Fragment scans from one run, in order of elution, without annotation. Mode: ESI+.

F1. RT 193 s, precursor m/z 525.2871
                 mz  Relative intensity
---------------------------------------
           137.0551                   5
           151.0383                   5
           163.0718                   6
           177.0923                   3
           181.0491                  17
           182.0529                   4
           185.0820                  11
           186.0837                   3
           207.1012                   3
           251.1288                   4
           265.1389                   6
           267.1541                  21
           279.1201                   4
           281.0948                   4
           281.1380                   6
           283.1534                  15
           297.1301                   4
           327.1577                   6
           343.0974                   4
           345.1701                   4
           523.2164                   3
           525.2851                 100

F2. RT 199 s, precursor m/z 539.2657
                 mz  Relative intensity
---------------------------------------
           133.0867                   2
           181.0486                  28
           182.0489                   5
           191.1061                   3
           220.0660                   3
           238.0782                   3
           267.1541                   6
           268.1581                   2
           281.1322                   4
           295.1606                   3
           307.1100                   5
           308.1154                   6
           311.1375                   3
           343.1028                   4
           360.2217                   3
           421.1754                   3
           481.2601                  16
           482.2616                   3
           536.3109                   3
           537.2579                   3
           537.2863                   4
           539.2657                 100

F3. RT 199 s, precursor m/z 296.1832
                 mz  Relative intensity
---------------------------------------
            89.0575                  32
            96.0812                  24
           124.0760                  18
           153.1282                  19
           166.0864                  25
           185.1021                  19
           189.0668                  18
           207.0784                  25
           211.0739                  33
           223.1360                  20
           234.1894                  19
           237.0894                  38
           247.0730                  18
           247.0949                  19
           250.1450                  21
           250.1831                  24
           257.2475                  18
           277.1460                  19
           278.1749                  25
           279.1402                  38
           279.1902                  19
           296.1868                 100

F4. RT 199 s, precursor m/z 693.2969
                 mz  Relative intensity
---------------------------------------
           177.0898                   7
           179.1062                   7
           191.1455                  10
           199.0640                   8
           220.0673                   9
           238.0763                  14
           249.1103                  10
           270.1734                   7
           307.1122                  35
           308.1043                   9
           378.1783                   7
           383.2091                  18
           384.1245                   7
           384.1790                   8
           393.1930                   8
           407.2050                  11
           510.1897                   8
           535.1085                   7
           613.3412                 100
           614.3360                  29
           615.3477                  17
           693.3063                   7

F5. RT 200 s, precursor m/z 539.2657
                 mz  Relative intensity
---------------------------------------
           151.0360                   5
           181.0475                  16
           182.0958                   3
           189.1323                   3
           217.1276                   3
           220.0662                   5
           238.0772                   6
           265.1382                   3
           267.1543                  14
           268.1594                   6
           279.1182                   3
           281.1327                   5
           283.1203                   3
           296.1929                   3
           299.1428                   3
           307.1118                   6
           343.1065                   5
           481.2627                  16
           482.2698                   3
           483.2664                   5
           537.2922                   6
           539.2664                 100

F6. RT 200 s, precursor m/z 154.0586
                 mz  Relative intensity
---------------------------------------
            91.0585                  57
            93.0690                  44
            95.0531                  38
            97.0620                  32
           101.0169                  41
           101.0628                  58
           107.0870                  61
           109.0659                  50
           109.0984                  66
           111.0802                  91
           111.1185                  50
           119.0860                  33
           123.0519                  61
           125.0558                  35
           125.0943                  41
           126.0984                  38
           127.0356                  34
           136.0432                  38
           137.0943                  81
           138.0727                  39
           141.0510                  56
           154.0567                 100

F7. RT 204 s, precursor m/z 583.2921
                 mz  Relative intensity
---------------------------------------
           167.0722                   3
           181.0490                   7
           267.1601                   3
           307.1535                   3
           323.1462                   5
           325.1573                   3
           337.1633                   4
           339.1384                   2
           339.1734                   4
           341.2000                   6
           342.1572                   3
           365.1867                   3
           393.1854                   2
           418.1978                   3
           523.2687                   4
           525.2867                  21
           526.2900                   4
           526.3021                   5
           567.3616                   2
           580.2040                   4
           581.3170                   2
           583.2952                 100

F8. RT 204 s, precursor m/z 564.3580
                 mz  Relative intensity
---------------------------------------
            89.0573                  35
           103.0404                  62
           133.0853                  75
           181.0499                  34
           219.1682                  42
           221.1378                  32
           267.1560                  87
           279.1233                  35
           283.1523                  44
           295.1502                  32
           307.1186                  38
           307.1526                  67
           308.1072                  35
           309.1638                  56
           321.1250                  38
           321.1675                  38
           323.1429                  99
           343.1010                  35
           547.3325                  70
           561.3096                  55
           562.3134                  52
           564.3517                 100

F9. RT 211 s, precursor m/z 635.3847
                 mz  Relative intensity
---------------------------------------
            89.0579                  11
           121.0292                  14
           133.0856                  72
           175.0938                  14
           177.1114                  22
           209.1513                  15
           221.1337                  15
           237.1112                  12
           265.1400                  12
           266.1431                  13
           267.1554                  66
           268.1656                  15
           307.1550                  13
           351.1752                  23
           353.1897                  17
           389.1558                  15
           393.1922                  29
           394.1927                  14
           394.2175                  14
           395.2103                  22
           397.2479                  13
           635.3784                 100

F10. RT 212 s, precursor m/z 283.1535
                 mz  Relative intensity
---------------------------------------
            97.0629                  45
            99.0455                  30
           101.0569                  67
           107.0865                  33
           109.0619                  30
           124.0486                  27
           125.0972                  54
           137.0608                  29
           139.1143                  46
           180.1134                  27
           183.1022                  44
           191.1421                  38
           192.1465                  40
           207.1021                  65
           247.1713                  29
           249.1387                  28
           253.1127                  35
           260.0677                  31
           265.1419                  64
           266.1475                  38
           281.1335                  33
           283.1507                 100

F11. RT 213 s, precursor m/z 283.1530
                 mz  Relative intensity
---------------------------------------
            83.0871                  21
            95.0453                  29
            99.0442                  54
           105.0711                  21
           123.0823                  21
           133.0964                  26
           135.1241                  27
           141.0909                  20
           155.1100                  21
           157.1221                  20
           165.0862                  23
           169.0956                  28
           173.0859                  20
           183.1015                  58
           231.1385                  21
           247.1360                  30
           247.1698                  21
           248.1371                  21
           264.1581                  21
           265.1421                  33
           266.1424                  30
           283.1509                 100

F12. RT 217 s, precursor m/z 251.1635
                 mz  Relative intensity
---------------------------------------
            93.0732                  32
            95.0492                  34
            95.0868                  42
            97.1001                  33
           105.0714                  77
           108.0860                  35
           109.0597                  35
           123.0838                  71
           123.1147                  32
           125.0957                  61
           150.0611                  32
           151.1056                 100
           153.0897                  34
           169.1215                  92
           170.0729                  35
           171.1090                  32
           187.1415                  50
           190.1233                  32
           195.1202                  37
           207.1367                  38
           224.0991                  34
           233.1493                  64

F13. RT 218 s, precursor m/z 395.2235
                 mz  Relative intensity
---------------------------------------
            89.0598                 100
           133.0861                  76
           144.0748                  52
           147.1190                  26
           165.0904                  28
           166.0845                  33
           177.1096                  66
           188.1014                  43
           199.1246                  31
           205.1325                  83
           206.1285                  27
           210.1116                  66
           211.0932                  31
           221.1391                  30
           223.1388                  31
           232.1309                  73
           261.1457                  27
           357.2490                  26
           375.2649                  27
           376.2449                  27
           393.1888                  78
           393.2165                  30

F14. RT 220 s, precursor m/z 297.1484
                 mz  Relative intensity
---------------------------------------
            99.0424                  28
           107.0485                  44
           125.0954                  25
           133.0629                 100
           143.0996                  23
           153.0896                  22
           155.1056                  21
           176.0883                  24
           177.0872                  24
           179.1028                  23
           183.1511                  22
           191.1025                  28
           211.0759                  37
           211.1344                  32
           223.0772                  27
           225.0927                  32
           233.1498                  25
           237.0925                  52
           279.1360                  45
           279.1924                  23
           295.1509                  22
           295.1875                  33

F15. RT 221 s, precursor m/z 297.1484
                 mz  Relative intensity
---------------------------------------
            93.0709                  23
            95.0838                  23
            99.0458                  35
            99.0806                  21
           123.0801                  27
           133.0629                  58
           149.0952                  22
           167.0748                  25
           169.0839                  36
           183.1043                  31
           201.1242                  22
           213.0852                  26
           219.0804                  27
           219.1437                  23
           222.0681                  24
           237.0891                  46
           261.1456                  23
           279.1389                  61
           295.1501                  38
           295.1802                  26
           295.2073                  21
           297.1461                 100

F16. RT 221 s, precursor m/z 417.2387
                 mz  Relative intensity
---------------------------------------
            89.0586                  58
            95.0484                  60
           133.0849                 100
           144.0759                  66
           163.0383                  42
           166.0875                  57
           167.0702                  49
           172.0986                  43
           173.0571                  41
           177.1122                  77
           188.1056                  44
           205.0836                  41
           209.1155                  41
           211.1145                  39
           217.0842                  43
           219.0935                  40
           232.1319                  59
           233.0831                  55
           235.0905                  55
           265.1094                  57
           372.1863                  39
           417.2429                  70

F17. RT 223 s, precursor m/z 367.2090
                 mz  Relative intensity
---------------------------------------
            95.0496                   9
            99.0460                   8
           109.0640                  11
           133.0822                   9
           149.0984                   9
           151.0801                   8
           153.0897                  11
           156.1352                  12
           157.1442                   9
           165.0912                   9
           183.1465                  16
           184.1530                  15
           205.1271                  10
           215.1054                   7
           219.1057                   8
           233.1162                   8
           251.1247                  10
           305.1338                   8
           349.1970                  11
           365.1900                  19
           365.2428                   7
           367.2097                 100

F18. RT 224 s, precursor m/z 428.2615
                 mz  Relative intensity
---------------------------------------
            89.0585                  72
           113.0593                  23
           127.0735                  37
           133.0861                 100
           143.1075                  36
           155.1021                  43
           177.1112                  45
           181.1250                  26
           199.1266                  54
           209.1205                  30
           211.1080                  29
           215.1100                  34
           221.1423                  64
           223.1322                  28
           247.1345                  32
           249.1063                  30
           267.1593                  29
           277.1466                  32
           328.7044                  26
           391.2659                  28
           395.2368                  28
           408.2415                  27

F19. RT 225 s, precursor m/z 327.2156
                 mz  Relative intensity
---------------------------------------
            95.0841                  46
            99.0448                  85
           107.0811                  57
           123.0771                  63
           125.0956                 100
           133.0993                  41
           135.0811                  40
           143.1057                  71
           149.0932                  40
           155.1027                  46
           165.0948                  62
           165.1237                  51
           167.1061                  48
           183.1033                  57
           189.1293                  55
           205.1262                  46
           209.1512                  59
           225.1404                  42
           291.1982                  65
           309.2042                  52
           311.1850                  50
           325.2029                  79

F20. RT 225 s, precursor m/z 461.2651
                 mz  Relative intensity
---------------------------------------
            89.0600                 100
           133.0840                  39
           144.0398                  42
           144.0753                  43
           156.1406                  22
           166.0908                  42
           169.0995                  25
           177.1104                  56
           188.1060                  39
           191.1100                  23
           199.1285                  31
           205.1239                  45
           221.1379                  24
           276.1531                  27
           278.1539                  23
           279.1207                  30
           281.1341                  34
           281.1659                  23
           346.1813                  24
           371.1764                  26
           459.1689                  26
           459.2043                  25

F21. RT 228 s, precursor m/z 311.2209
                 mz  Relative intensity
---------------------------------------
            97.0663                  40
           125.0629                  41
           127.0735                  76
           127.1094                  49
           133.1003                  45
           143.1069                  41
           145.0954                  40
           153.0910                  57
           155.1039                  52
           163.1058                  50
           175.1453                 100
           183.1418                  40
           195.1426                  40
           207.1375                  62
           209.1146                  59
           213.1707                  46
           215.1738                  39
           227.1783                  42
           275.2029                  89
           293.1816                  47
           293.2109                  83
           309.1639                  55

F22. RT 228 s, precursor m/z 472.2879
                 mz  Relative intensity
---------------------------------------
            80.0581                  26
            89.0600                  50
           133.0859                 100
           137.0585                  29
           141.0887                  25
           175.0965                  26
           177.1153                  82
           199.1210                  35
           221.1387                  64
           265.1383                  28
           265.1646                  34
           290.1289                  30
           293.1386                  27
           305.1510                  28
           316.1145                  34
           317.1156                  27
           327.2426                  25
           377.1852                  29
           433.2523                  29
           437.2676                  26
           470.2166                  28
           470.2729                  46

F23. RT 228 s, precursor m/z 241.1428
                 mz  Relative intensity
---------------------------------------
            99.0424                  35
           127.0773                  25
           132.0544                  21
           135.1229                  21
           139.0816                  21
           145.0719                  21
           147.0823                  33
           153.0890                  27
           161.0995                  23
           167.0069                  25
           167.1053                  32
           176.0833                  23
           179.0877                  22
           183.1486                  61
           184.1514                  24
           201.0381                  21
           211.1198                  33
           213.1184                  21
           221.1288                  23
           223.1299                  72
           225.1498                  31
           241.1410                 100

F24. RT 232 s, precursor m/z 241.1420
                 mz  Relative intensity
---------------------------------------
            91.0529                  17
            97.0660                  16
           131.0819                  19
           137.0965                  21
           141.0905                  16
           153.1038                  17
           153.1321                  19
           154.1165                  16
           159.1198                  18
           174.0631                  18
           181.1236                  19
           183.1458                  32
           195.1399                  17
           206.1185                  17
           207.1380                  25
           217.0839                  19
           222.1478                  18
           223.1316                  21
           224.1441                  17
           225.1443                  25
           228.0782                  18
           241.1386                 100

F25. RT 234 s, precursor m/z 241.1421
                 mz  Relative intensity
---------------------------------------
            95.0473                  36
            98.0695                  24
            99.0448                  51
           109.1054                  24
           125.0626                  25
           131.0861                  24
           143.1072                  25
           146.0529                  24
           154.1207                  45
           163.1092                  27
           166.0901                  35
           179.1097                  26
           183.1500                  30
           191.0489                  30
           195.1338                  43
           205.1233                  34
           207.1355                  45
           211.0619                  25
           222.1403                  33
           222.1601                  40
           223.1291                  49
           241.1415                 100

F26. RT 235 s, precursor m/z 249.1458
                 mz  Relative intensity
---------------------------------------
            97.0659                   7
           115.1168                   8
           127.1095                   8
           133.0797                   7
           137.0990                  10
           141.0909                   8
           147.1196                  11
           157.1071                   8
           162.9974                   9
           171.1168                   7
           176.1517                   6
           177.1188                   7
           179.0715                   6
           185.0804                   6
           189.1281                   7
           193.0927                   6
           197.1276                   6
           203.0669                   7
           207.1384                   6
           218.1042                   7
           219.0800                   7
           249.1436                 100

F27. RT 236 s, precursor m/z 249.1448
                 mz  Relative intensity
---------------------------------------
            95.0867                  13
           105.0670                  13
           107.0843                  11
           108.0530                   9
           119.0881                   9
           122.0328                   8
           123.0812                   8
           132.0852                  11
           133.0981                   8
           135.0502                   9
           135.0848                  12
           144.1035                   8
           147.1152                   8
           157.0985                  12
           159.0869                   9
           189.1334                  14
           197.1415                   8
           209.1145                   8
           231.1391                   9
           233.1559                   8
           246.1082                   8
           249.1434                 100

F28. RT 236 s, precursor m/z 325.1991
                 mz  Relative intensity
---------------------------------------
            99.0424                  27
           107.0479                  42
           111.0808                  28
           125.0949                  33
           135.0815                  40
           151.1150                  29
           155.1081                  31
           183.1004                  32
           189.1323                  31
           209.1124                  34
           209.1526                  36
           223.1259                  28
           263.1630                  27
           267.2682                  28
           273.1825                  28
           289.1792                  31
           291.1538                  28
           291.1900                  64
           307.1894                  52
           309.2067                  32
           323.1825                  68
           325.1959                 100

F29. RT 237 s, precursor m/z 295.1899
                 mz  Relative intensity
---------------------------------------
           109.0614                  51
           109.0991                  66
           111.0782                  51
           113.0274                  65
           121.0640                  72
           123.0425                  69
           149.0945                  58
           153.0909                  80
           159.1095                  53
           163.0786                  77
           167.1074                  61
           168.1107                  61
           169.1016                  49
           170.1040                  49
           189.1246                  51
           195.0988                  63
           199.0751                  68
           216.1414                  51
           225.0644                  51
           276.1987                  65
           277.1780                  83
           279.1552                 100

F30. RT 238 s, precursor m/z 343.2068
                 mz  Relative intensity
---------------------------------------
            95.0848                  46
            99.0434                  65
           109.0613                  62
           109.1005                  40
           111.0795                  44
           127.1108                  52
           137.0960                  44
           141.0884                  43
           153.0926                  50
           155.1056                 100
           159.0793                  46
           169.1208                  41
           177.1296                  52
           181.0532                  41
           188.1165                  46
           191.1416                  42
           223.1299                  49
           291.1584                  43
           307.1854                  45
           325.2028                  41
           327.2071                  53
           343.2060                  95

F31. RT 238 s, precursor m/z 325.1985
                 mz  Relative intensity
---------------------------------------
           107.0499                  46
           123.0827                  44
           125.0958                  42
           126.0572                  52
           133.0625                  43
           135.0791                  50
           139.0750                  67
           143.1064                  49
           145.0967                  42
           147.0798                  46
           149.0600                  52
           153.0894                  48
           155.1090                 100
           163.1071                  47
           179.1065                  47
           189.1298                  48
           249.1431                  69
           272.1734                  47
           289.1875                  55
           307.1776                  86
           309.2046                  47
           323.1755                  50

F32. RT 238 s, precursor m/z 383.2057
                 mz  Relative intensity
---------------------------------------
            89.0614                  29
            99.0451                  23
           125.0976                  29
           127.0759                  29
           132.8298                  22
           141.0861                  27
           143.0719                  20
           165.0878                  25
           175.1146                  30
           189.0905                  24
           211.0950                  25
           211.1288                  29
           216.1530                  20
           245.1547                  20
           251.1307                  21
           261.1223                  19
           363.1797                  20
           365.2241                  28
           367.2637                  38
           381.1910                  49
           381.2042                  41
           383.2047                 100

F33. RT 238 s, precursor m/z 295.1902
                 mz  Relative intensity
---------------------------------------
           103.0370                  43
           105.0771                  35
           109.0866                  42
           127.0667                  47
           133.0475                  62
           145.0461                  42
           145.1004                  39
           147.1130                  33
           165.0898                  35
           167.1074                  38
           173.0968                  34
           192.1710                  62
           209.1189                  35
           237.0883                  38
           237.1503                  63
           253.1630                  33
           277.1267                  34
           277.1785                  42
           277.2264                  35
           279.1247                  43
           293.1859                  42
           295.1880                 100

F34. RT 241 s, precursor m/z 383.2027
                 mz  Relative intensity
---------------------------------------
            96.0559                  18
            97.0665                  17
           123.0402                  33
           137.0947                  20
           147.0781                  21
           151.1121                  24
           153.0897                  21
           155.1012                  21
           167.0637                  18
           195.0997                  23
           209.1606                  21
           245.1386                  17
           249.1440                  21
           251.1333                  18
           283.1475                  21
           301.1803                  18
           365.2319                  28
           367.2102                  23
           381.1865                  41
           381.2284                  54
           381.2739                  30
           383.2065                 100

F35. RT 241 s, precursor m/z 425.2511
                 mz  Relative intensity
---------------------------------------
            89.0652                  38
           113.0909                  33
           124.1282                  29
           125.0949                  43
           133.0824                  38
           139.0721                  29
           153.0872                  52
           165.1263                  35
           168.0814                  38
           169.1254                  36
           191.1390                  35
           199.1369                  31
           219.1036                  35
           221.1443                  36
           234.2289                  29
           251.1317                  39
           265.1683                  30
           275.1172                  39
           423.1471                  30
           423.2134                  46
           423.2386                  98
           425.2503                 100

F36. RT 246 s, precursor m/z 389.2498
                 mz  Relative intensity
---------------------------------------
           109.1105                   9
           125.0948                  10
           167.0776                  10
           173.1133                   8
           174.0895                   8
           213.1261                   9
           219.1070                   9
           227.1299                  12
           255.1051                  12
           292.0937                  10
           333.1715                  10
           335.2601                  10
           337.1176                   9
           351.1154                   9
           351.1527                   9
           369.2033                   9
           371.2253                  14
           373.2008                   9
           374.1997                   9
           387.1821                  15
           387.2353                  12
           389.2511                 100

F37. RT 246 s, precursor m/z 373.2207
                 mz  Relative intensity
---------------------------------------
           111.0403                  15
           112.0778                  10
           121.0600                  12
           125.0628                  12
           125.0995                  17
           150.0688                  10
           153.0842                  16
           153.1359                  19
           155.1057                  19
           166.1578                  10
           175.1512                  11
           181.0461                  14
           219.0629                  17
           257.1173                  11
           262.1370                  12
           285.1810                  10
           295.1844                  13
           301.2811                  11
           337.2038                  11
           355.2170                  12
           363.2474                  13
           373.2170                 100

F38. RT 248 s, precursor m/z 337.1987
                 mz  Relative intensity
---------------------------------------
           134.0956                  11
           143.1015                  11
           149.1364                  12
           153.1259                  11
           159.1198                  11
           163.1077                  16
           167.1046                  11
           179.1072                  11
           190.1264                  15
           220.1233                  10
           221.1138                  11
           236.1366                  17
           236.1683                  10
           242.0925                  10
           244.0825                  11
           247.1364                  11
           281.1917                  11
           303.1912                  13
           321.2115                  11
           335.1840                  55
           335.2234                  13
           337.1945                 100

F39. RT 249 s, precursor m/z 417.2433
                 mz  Relative intensity
---------------------------------------
           123.0814                   8
           167.0730                  10
           173.0561                  11
           205.0855                  22
           213.1058                   9
           215.0935                   8
           217.0835                  10
           229.1180                  10
           233.0741                  10
           235.0912                  17
           241.1373                   8
           265.1045                  12
           304.0648                   9
           330.1216                  10
           381.2349                   9
           383.1835                   9
           383.2097                   9
           397.2529                   8
           399.2079                   8
           401.1881                   9
           415.2134                  10
           417.2438                 100

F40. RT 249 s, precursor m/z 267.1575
                 mz  Relative intensity
---------------------------------------
            99.0444                  17
            99.0781                  15
           117.0705                  23
           123.0828                  18
           129.0510                  18
           147.1191                  19
           165.0726                  15
           171.0805                  17
           171.1076                  17
           182.0958                  15
           188.0867                  15
           189.0886                  16
           189.1296                  22
           191.1061                  21
           207.1370                  19
           225.0705                  15
           231.1611                  19
           239.1655                  16
           249.1431                  21
           249.1852                  27
           251.1641                  31
           267.1541                 100

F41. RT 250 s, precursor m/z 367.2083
                 mz  Relative intensity
---------------------------------------
            95.0490                  20
            97.0630                  18
            99.0438                  22
           115.0761                  14
           123.0770                  16
           125.0613                  16
           125.0945                  16
           149.0930                  15
           165.0869                  17
           195.0963                  45
           249.1457                  16
           267.1585                  21
           305.1725                  17
           331.1903                  26
           333.2083                  15
           333.2373                  29
           349.2025                  19
           351.1833                  19
           351.2166                  16
           365.1895                  35
           365.2255                  21
           367.2041                 100

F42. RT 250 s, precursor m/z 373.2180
                 mz  Relative intensity
---------------------------------------
            85.0252                   6
            99.0487                  13
           105.0668                   7
           125.0971                   9
           137.0558                   9
           141.1214                   7
           149.0587                   6
           149.0979                  11
           152.1013                   6
           191.0617                   7
           219.1315                   6
           250.1508                   7
           251.1694                   6
           288.1306                   6
           290.6841                   7
           295.1904                   9
           298.1877                   9
           306.2103                   9
           336.0612                   6
           339.1783                   8
           357.1837                  12
           373.2208                 100

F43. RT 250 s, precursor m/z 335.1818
                 mz  Relative intensity
---------------------------------------
            85.0667                  11
           123.0788                  12
           124.0859                  10
           137.0954                  11
           139.1140                   8
           145.0938                   9
           155.0850                  11
           157.0994                   8
           165.0916                  14
           177.1251                  14
           189.1175                   8
           197.1077                   8
           199.0762                  10
           221.1460                   8
           237.1554                   9
           242.0700                  12
           263.1747                   8
           278.0326                   8
           279.0911                   9
           298.2047                   8
           333.1678                  12
           335.1798                 100

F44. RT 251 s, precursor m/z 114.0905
                 mz  Relative intensity
---------------------------------------
            95.0832                  16
            96.0791                   9
            97.0638                   8
           103.1014                   3
           114.0903                 100

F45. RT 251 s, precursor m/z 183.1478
                 mz  Relative intensity
---------------------------------------
            95.0471                  12
            97.9669                  13
           107.0878                  13
           123.0384                  15
           123.0781                  11
           123.1123                  11
           125.0626                  11
           126.0737                  13
           136.0754                  12
           137.1315                  14
           141.9572                  11
           147.0808                  13
           148.0826                  11
           149.0946                  13
           155.0716                  14
           156.1383                 100
           163.0530                  11
           165.0896                  29
           165.1237                  24
           166.0880                  11
           173.0778                  13
           183.1478                  74

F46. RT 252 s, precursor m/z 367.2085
                 mz  Relative intensity
---------------------------------------
            85.0300                  18
           123.0384                  20
           143.0828                  16
           165.0887                  30
           179.0792                  16
           183.1027                  28
           185.1261                  16
           195.0965                  32
           196.1015                  22
           200.1029                  17
           209.1159                  18
           210.1159                  18
           215.0231                  17
           244.1345                  21
           253.1817                  22
           255.1015                  16
           264.1516                  18
           267.1538                  31
           291.1614                  22
           333.2249                  18
           365.1935                  84
           367.2060                 100

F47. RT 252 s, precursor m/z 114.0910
                 mz  Relative intensity
---------------------------------------
            95.0814                  11
            97.0658                   5
            97.0991                   4
           114.0896                 100

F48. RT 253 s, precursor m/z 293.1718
                 mz  Relative intensity
---------------------------------------
            99.0451                  13
           123.1182                  12
           127.1125                  15
           137.0898                  10
           139.1168                  11
           155.1061                  11
           159.1146                  11
           161.0995                  11
           171.1186                  13
           179.1078                  11
           193.1593                  11
           209.1184                  15
           211.1364                  10
           211.1694                  14
           222.1187                  19
           245.1427                  11
           257.1840                  10
           275.1612                  11
           275.2003                  14
           277.2168                  12
           291.1530                  11
           293.1711                 100

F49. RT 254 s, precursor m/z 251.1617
                 mz  Relative intensity
---------------------------------------
            93.0691                   4
            99.0437                   7
           107.0881                   4
           109.0619                   4
           109.1013                   4
           117.0748                   4
           119.0839                   4
           133.1044                   8
           135.1219                   5
           137.0888                   4
           152.0796                   4
           161.0934                   5
           175.1155                   4
           180.0840                   4
           189.1553                   4
           204.1252                   4
           216.0773                   4
           232.0969                   5
           233.1524                  10
           235.0978                   4
           235.1660                   5
           251.1624                 100

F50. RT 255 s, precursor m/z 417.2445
                 mz  Relative intensity
---------------------------------------
            99.0425                  23
           109.0649                  20
           123.0824                  27
           137.0632                  18
           139.1097                  20
           167.1097                  23
           182.0691                  14
           190.1345                  15
           193.0818                  14
           199.1904                  14
           209.0802                  17
           209.1130                  17
           213.1137                  30
           247.1628                  15
           251.1603                  20
           252.1647                  24
           263.1611                  17
           270.1898                  14
           282.1792                  17
           290.1530                  18
           402.2284                  16
           417.2411                 100

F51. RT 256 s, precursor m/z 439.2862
                 mz  Relative intensity
---------------------------------------
           111.0787                  31
           113.0591                  38
           149.0982                  30
           153.0877                  50
           155.1026                  27
           165.0926                  33
           167.1069                  33
           183.1402                  59
           220.0993                  27
           225.1277                  26
           239.1268                  32
           245.1730                  30
           248.1271                  34
           251.1558                  40
           289.1499                  29
           307.1834                  26
           309.1436                  33
           333.2268                  26
           421.2725                  61
           422.2882                  32
           437.2433                  73
           437.2856                 100

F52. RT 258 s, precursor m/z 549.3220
                 mz  Relative intensity
---------------------------------------
            87.0468                   3
           133.0853                   3
           141.0934                   5
           149.0547                   3
           184.0706                   3
           209.0820                   4
           251.1646                   6
           252.1688                   4
           254.1354                   4
           267.2015                   3
           275.1656                   3
           277.1457                   3
           287.1064                   3
           321.1654                   3
           323.1440                   7
           324.1841                   4
           334.1696                   3
           493.2288                   3
           533.3116                   5
           547.2787                   6
           547.2963                   6
           549.3252                 100

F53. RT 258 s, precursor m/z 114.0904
                 mz  Relative intensity
---------------------------------------
            96.0910                   6
           114.0920                 100

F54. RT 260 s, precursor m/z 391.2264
                 mz  Relative intensity
---------------------------------------
           109.0616                  22
           125.0956                  41
           133.0867                  29
           135.0782                  33
           145.0955                  21
           169.1226                  31
           171.0962                  31
           179.1101                  29
           189.1102                  22
           192.1213                  21
           204.1294                  21
           221.1622                  28
           231.1196                  24
           245.1349                  67
           266.1945                  21
           297.1751                  36
           356.2271                  25
           373.1440                  21
           373.2236                 100
           382.2598                  21
           389.1950                  95
           389.2492                  29

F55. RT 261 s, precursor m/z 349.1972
                 mz  Relative intensity
---------------------------------------
            96.0910                   7
           101.0556                   9
           107.0459                   9
           109.0973                   6
           123.0452                   7
           133.0623                   6
           139.0761                   8
           142.0892                   8
           147.0805                   6
           149.1020                   7
           160.0538                   7
           167.1095                   8
           175.0736                   7
           177.1215                   7
           178.1177                   7
           209.1303                   7
           251.1191                   7
           252.1172                   6
           291.1604                   8
           333.1985                  10
           347.1830                  15
           349.1970                 100

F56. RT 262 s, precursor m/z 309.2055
                 mz  Relative intensity
---------------------------------------
            99.0437                  85
            99.0780                  43
           123.1149                  43
           125.0968                  42
           127.0775                  45
           139.0720                  44
           155.1057                  74
           169.1150                  45
           175.1057                  41
           191.1371                  58
           201.1347                  39
           209.1548                 100
           211.1325                  49
           223.1308                  50
           239.1826                  54
           251.1717                  48
           275.1956                  45
           290.1459                  39
           291.1864                  53
           293.1764                  64
           293.2059                  46
           307.1894                  87

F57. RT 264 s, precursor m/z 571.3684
                 mz  Relative intensity
---------------------------------------
           133.0857                  60
           139.1107                  60
           143.1052                  48
           167.0648                  21
           177.1124                  37
           179.0399                  21
           183.1366                 100
           184.1367                  24
           199.1314                  22
           213.1186                  30
           245.1670                  54
           289.1948                  26
           331.1941                  23
           332.1540                  21
           351.2383                  21
           465.3013                  22
           509.3422                  22
           518.3359                  20
           553.3571                  85
           554.3564                  33
           569.3318                  50
           571.3683                  38

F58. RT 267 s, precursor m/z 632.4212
                 mz  Relative intensity
---------------------------------------
           105.0671                  12
           121.0992                  12
           133.0836                  11
           139.1101                  25
           155.1448                  12
           182.1495                  11
           183.1060                  13
           183.1381                  14
           184.1405                  12
           245.1749                  14
           289.1988                  15
           309.2067                  11
           335.1805                  11
           349.1935                  15
           425.2613                  14
           463.2603                  11
           597.3849                  17
           613.3151                  16
           615.3881                  17
           629.3096                  26
           630.3223                  20
           632.4185                 100

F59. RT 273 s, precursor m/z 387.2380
                 mz  Relative intensity
---------------------------------------
            93.0702                  56
            97.0988                  69
            99.0800                  63
           111.0473                  36
           114.0846                  39
           126.0962                  46
           163.1141                  58
           169.1190                  44
           180.1106                  37
           183.1374                  68
           189.1652                  38
           233.1023                  46
           236.1955                  37
           261.1555                  42
           282.2136                  49
           300.8492                  42
           307.1893                  47
           350.2398                  44
           368.2486                  69
           385.2820                  99
           385.2923                  51
           387.2341                 100

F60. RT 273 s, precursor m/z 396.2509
                 mz  Relative intensity
---------------------------------------
            89.0572                  35
            96.0462                  33
           125.0944                  33
           133.0842                  97
           135.0826                  32
           139.1105                  77
           158.1118                  37
           165.0554                  31
           167.1057                  32
           175.0333                  35
           177.1093                  55
           183.1363                 100
           189.0586                  31
           243.1470                  40
           245.1152                  36
           246.1221                  36
           299.1546                  32
           327.0847                  42
           359.2569                  55
           361.2344                  46
           377.2732                  38
           394.2639                  32

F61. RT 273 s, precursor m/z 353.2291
                 mz  Relative intensity
---------------------------------------
            83.0563                  21
            93.0729                  23
            97.0640                  19
           109.0680                  30
           109.0919                  25
           110.0565                  19
           121.1013                  20
           125.0625                  18
           125.0943                  33
           165.0880                  35
           181.1206                  21
           191.0676                  19
           191.1539                  20
           192.1353                  29
           195.1153                  19
           205.1148                  21
           207.1442                  33
           221.1289                  20
           226.1066                  19
           241.1624                  20
           351.2144                  92
           353.2285                 100

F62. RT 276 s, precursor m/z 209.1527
                 mz  Relative intensity
---------------------------------------
            95.0842                  27
           107.0860                  38
           109.1043                  26
           119.0868                  28
           122.1076                  30
           123.0829                  26
           125.0603                  25
           133.0592                  24
           133.1028                  29
           135.0765                  30
           135.1154                  64
           145.0120                  28
           151.1127                  40
           153.0893                  41
           166.1370                  24
           169.1151                  26
           175.1345                  24
           175.1506                  33
           176.1202                  29
           178.0703                  27
           182.1236                  27
           209.1506                 100

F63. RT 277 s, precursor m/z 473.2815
                 mz  Relative intensity
---------------------------------------
            97.0679                  47
           121.1019                 100
           127.1131                  39
           135.0757                  35
           139.1125                  43
           145.1022                  46
           158.1116                  38
           166.0915                  40
           175.0993                  37
           177.1125                  41
           183.1384                  52
           233.1578                  40
           244.1551                  43
           249.1775                  36
           332.1989                  46
           355.1682                  56
           398.2335                  43
           454.2878                  57
           457.2458                  45
           464.2765                  66
           464.7655                  39
           465.2733                  39

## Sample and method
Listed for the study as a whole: Homo sapiens, environmental samples
Instrument: maXis
Study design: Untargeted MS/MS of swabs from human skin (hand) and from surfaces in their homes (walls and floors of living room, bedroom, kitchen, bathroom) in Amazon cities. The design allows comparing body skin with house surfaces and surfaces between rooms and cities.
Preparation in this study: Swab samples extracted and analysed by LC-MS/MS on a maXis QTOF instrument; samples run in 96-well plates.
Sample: material: house wall surface
Project: Amazon skin and environmental samples
